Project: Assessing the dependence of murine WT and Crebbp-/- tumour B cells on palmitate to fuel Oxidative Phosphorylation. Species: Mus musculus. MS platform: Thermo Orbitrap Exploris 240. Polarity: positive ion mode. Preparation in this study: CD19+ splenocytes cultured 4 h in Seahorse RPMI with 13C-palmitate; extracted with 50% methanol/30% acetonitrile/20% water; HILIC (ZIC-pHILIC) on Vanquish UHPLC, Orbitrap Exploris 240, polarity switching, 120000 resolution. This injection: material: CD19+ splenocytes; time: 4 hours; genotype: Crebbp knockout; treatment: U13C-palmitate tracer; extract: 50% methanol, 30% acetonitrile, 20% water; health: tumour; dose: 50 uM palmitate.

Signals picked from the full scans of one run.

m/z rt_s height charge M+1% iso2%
447.068 563 1.1e6 1 16 6
631.150 564 2.6e5 1 31 -
528.839 564 1.4e5 - - -
633.156 564 1.0e5 - - -
554.818 564 7.5e4 - - -
536.819 565 8.1e4 - - -
74.096 566 2.6e5 - - -
626.816 567 5.5e4 - - -
414.884 568 4.8e5 - - -
430.862 568 2.5e5 - - -
676.753 568 8.6e4 - - -
634.797 568 5.4e4 - - -
460.825 569 1.1e5 - - -
578.776 570 9.9e4 - - -
165.102 570 5.9e4 - - -
170.129 571 1.7e5 - - -
570.795 571 7.0e4 - - -
396.861 571 6.0e4 - - -
194.085 572 7.2e5 - - -
357.934 572 1.5e5 - - -
498.809 572 5.3e4 - - -
358.876 573 2.5e5 - - -
436.866 573 1.2e5 - - -
456.841 574 7.7e4 - - -
405.010 575 5.9e5 1 22 15
332.885 575 7.5e4 - - -
687.022 575 6.3e4 - - -
589.045 576 3.1e5 1 29 20
665.040 576 1.9e5 1 32 23
567.063 576 8.9e4 - - -
527.995 577 6.4e4 - - -
292.133 577 5.7e4 - - -
291.130 577 1.4e5 - - -
293.137 577 7.0e4 - - -
639.125 578 1.4e5 - - -
478.835 578 9.8e4 - - -
373.912 578 8.5e4 - - -
338.902 578 6.7e4 - - -
746.099 578 6.1e4 - - -
388.197 579 6.7e4 - - -
240.925 580 1.1e5 - - -
426.992 581 2.0e5 1 29 20
502.987 581 9.6e4 - - -
452.844 581 7.3e4 - - -
220.202 581 5.6e4 - - -
112.087 582 1.1e6 - - -
422.036 583 8.6e5 1 25 15
386.047 583 2.0e5 - - -
575.153 583 5.3e4 - - -
194.085 584 1.1e6 - - -
212.137 584 7.5e4 - - -
228.123 585 1.2e5 - - -
314.179 585 5.9e4 - - -
427.095 585 5.8e4 - - -
213.148 585 5.8e4 - - -
297.160 586 8.4e4 - - -
196.080 586 5.7e4 - - -
706.226 587 4.9e5 - - -
823.904 587 7.8e4 - - -
703.957 587 6.1e4 - - -
570.999 588 5.0e5 - - -
605.980 588 2.2e5 - - -
185.117 588 5.3e4 - - -
212.089 589 4.9e5 - - -
212.088 589 4.6e5 - - -
401.248 589 1.7e5 - - -
258.663 589 9.9e4 2 41 -
741.904 589 9.5e4 - - -
168.069 589 8.1e4 - - -
484.277 589 7.9e4 - - -
347.150 589 6.2e4 - - -
424.187 589 6.0e4 - - -
629.947 589 5.9e4 - - -
242.642 590 1.2e6 2 32 -
529.985 590 7.1e5 1 13 -
529.973 590 6.3e5 1 23 15
213.092 590 1.7e5 - - -
719.091 590 1.6e5 1 25 -
643.927 590 8.1e4 - - -
649.930 590 7.9e4 - - -
572.996 590 7.6e4 - - -
261.037 590 5.6e4 - - -
617.823 590 4.4e5 - - -
725.926 590 3.5e5 1 25 13
572.001 590 1.2e5 - - -
329.005 590 1.0e5 - - -
546.999 590 8.8e4 - - -
212.052 590 7.9e4 - - -
375.115 590 7.1e4 - - -
627.949 591 3.4e5 1 31 -
617.698 591 2.7e5 - - -
747.908 591 1.2e5 1 30 -
525.030 591 1.1e5 - - -
195.088 591 1.0e5 - - -
654.061 591 9.3e4 - - -
551.955 591 7.8e4 - - -
647.936 591 6.7e4 - - -
586.977 591 6.3e4 - - -
830.947 591 6.2e4 - - -
212.139 591 5.9e4 - - -
744.083 592 2.5e5 1 27 -
567.970 593 8.0e4 - - -
618.199 594 5.1e5 - - -
706.656 594 1.5e5 - - -
262.051 594 7.9e4 - - -
212.099 595 1.1e6 - - -
617.949 595 7.3e5 - - -
823.763 595 2.1e5 - - -
831.030 595 8.2e4 - - -
315.301 595 6.0e4 - - -
706.369 596 4.4e5 - - -
706.512 596 3.1e5 - - -
705.797 596 1.9e5 1 38 -
618.575 596 1.1e5 - - -
618.074 597 6.2e5 - - -
705.940 597 4.1e5 - - -
618.324 597 3.1e5 1 13 -
823.262 597 7.1e4 - - -
354.867 597 5.5e4 - - -
618.450 598 1.6e5 - - -
823.429 598 1.3e5 2 85 -
824.097 598 1.1e5 - - -
194.085 601 1.1e6 - - -
95.061 601 8.7e5 - - -
136.062 601 6.9e5 - - -
706.083 601 4.5e5 - - -
823.596 601 1.9e5 - - -
559.158 601 1.6e5 - - -
206.117 601 8.9e4 - - -
618.701 601 7.9e4 - - -
226.180 601 7.4e4 - - -
824.264 602 6.9e4 - - -
618.951 602 6.2e4 - - -
404.026 603 5.9e5 1 16 8
212.089 604 3.5e5 - - -
426.007 604 1.3e5 - - -
228.196 604 4.5e5 - - -
291.082 604 1.3e5 - - -
247.094 605 5.7e5 - - -
198.120 605 3.2e5 - - -
199.128 605 1.0e5 - - -
288.144 605 5.6e4 - - -
238.038 608 8.3e4 - - -
746.099 608 6.7e4 - - -
779.792 608 5.6e4 - - -
265.112 609 1.2e5 - - -
212.090 610 2.8e5 - - -
248.097 610 7.9e4 - - -
397.165 610 7.7e4 - - -
380.858 611 9.7e4 - - -
185.112 611 9.0e4 - - -
590.090 612 1.7e5 - - -
458.182 612 9.3e4 - - -
194.085 613 8.6e5 - - -
613.159 613 2.0e5 1 30 -
275.935 613 1.2e5 - - -
187.155 613 1.0e5 - - -
300.984 613 7.6e4 - - -
452.013 613 6.8e4 - - -
212.105 614 1.5e5 - - -
444.032 614 9.5e4 - - -
89.071 614 6.0e4 - - -
175.144 614 5.4e4 - - -
332.054 615 9.4e4 - - -
199.161 616 6.6e4 - - -
711.081 616 6.4e4 - - -
194.085 617 9.7e5 - - -
118.086 617 8.5e5 - - -
622.071 618 8.8e4 - - -
76.076 619 1.1e5 - - -
354.027 620 8.3e4 - - -
249.072 620 6.9e4 - - -
262.897 620 5.9e4 - - -
318.893 620 5.6e4 - - -
278.910 621 6.2e4 - - -
357.925 621 5.3e4 - - -
142.939 622 1.3e5 - - -
262.888 622 5.7e4 - - -
844.418 623 6.9e4 - - -
711.941 623 5.5e4 - - -
827.923 625 7.4e5 1 20 -
212.089 625 3.5e5 - - -
712.368 625 6.3e4 - - -
710.365 626 9.6e5 - - -
621.194 626 6.3e5 - - -
828.424 628 6.8e5 1 7 -
78.882 628 9.5e4 - - -
659.980 628 5.4e4 - - -
828.257 629 9.1e5 1 8 6
244.191 629 9.6e4 - - -
709.648 630 6.1e5 1 45 -
621.695 630 4.2e5 - - -
827.755 630 3.4e5 - - -
621.820 630 2.5e5 - - -
621.068 630 2.4e5 - - -
194.085 631 9.4e5 - - -
621.319 631 7.8e5 - - -
212.099 631 7.1e5 - - -
828.591 631 5.0e5 - - -
78.898 631 7.7e4 - - -
